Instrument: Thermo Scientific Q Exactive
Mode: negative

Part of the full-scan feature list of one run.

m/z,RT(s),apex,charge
126.905,517,7.1e5,-
98.967,517,6.0e5,-
119.017,517,1.1e6,-
86.000,517,8.5e5,-
125.900,517,2.3e5,-
131.035,518,1.2e6,-
103.040,519,3.7e5,-
74.024,519,2.3e5,-
119.017,520,1.1e6,-
130.136,520,1.0e6,-
116.973,520,6.5e5,-
130.041,520,1.8e6,-
92.035,521,3.5e5,-
74.025,521,2.6e5,-
87.009,521,6.7e5,-
119.017,522,1.1e6,-
126.905,522,6.7e5,-
128.036,523,5.7e5,-
125.900,523,2.0e5,-
86.000,524,7.8e5,-
87.009,524,6.6e5,-
103.040,524,3.8e5,-
130.030,525,7.9e5,-
74.024,525,2.4e5,-
87.009,526,6.4e5,-
130.144,529,9.4e5,-
74.024,529,2.2e5,-
87.009,529,6.5e5,-
86.000,529,7.6e5,-
126.905,529,6.2e5,-
74.024,530,2.3e5,-
92.928,530,4.1e5,-
87.045,530,6.5e5,-
101.024,530,4.9e5,-
132.038,530,2.7e5,-
87.009,532,6.4e5,-
106.041,532,5.6e5,-
242.078,532,4.2e5,-
73.029,532,5.7e5,-
125.900,532,2.5e5,-
130.030,533,1.2e6,-
130.146,533,4.8e5,1
101.061,533,5.4e5,-
140.962,533,2.8e5,-
74.025,533,2.3e5,-
73.029,534,5.1e5,-
130.031,534,1.2e6,-
123.048,534,3.8e5,-
125.900,534,2.2e5,-
92.035,535,3.5e5,-
265.075,535,3.0e5,-
130.143,535,8.8e5,-
73.029,535,5.8e5,-
140.963,535,3.1e5,-
74.025,535,2.6e5,-
173.004,535,2.2e5,-
188.046,536,5.5e5,-
261.182,536,4.7e5,-
214.070,536,3.0e5,-
377.123,536,2.5e5,-
166.064,536,2.3e5,-
115.076,536,6.7e5,-
119.947,536,6.0e5,-
103.040,536,3.7e5,-
141.072,536,2.1e5,-
119.017,537,1.3e6,-
226.075,537,1.1e6,-
215.129,537,7.2e5,1
126.905,537,6.5e5,-
283.164,537,7.8e5,1
170.080,537,7.2e5,-
87.009,537,6.6e5,-
132.094,538,5.6e5,-
141.070,538,3.1e5,-
228.064,538,2.6e5,-
77.015,538,2.0e5,-
128.036,538,7.8e5,-
190.108,538,3.3e5,1
87.045,538,5.6e5,-
73.029,538,5.2e5,-
131.139,539,2.4e5,-
130.145,539,1.1e6,1
131.084,539,1.0e6,-
143.108,539,6.2e5,-
101.061,539,6.1e5,-
130.031,539,1.3e6,-
87.009,539,6.2e5,-
140.963,539,3.1e5,-
74.024,540,2.3e5,-
130.143,540,1.2e6,-
101.024,540,5.1e5,-
125.900,540,2.7e5,-
308.045,540,2.3e5,-
106.041,540,6.5e5,-
73.029,541,5.3e5,-
179.038,541,9.2e5,-
306.050,541,5.6e5,-
103.040,541,3.8e5,-
128.036,541,8.8e5,-
293.176,541,2.1e5,-
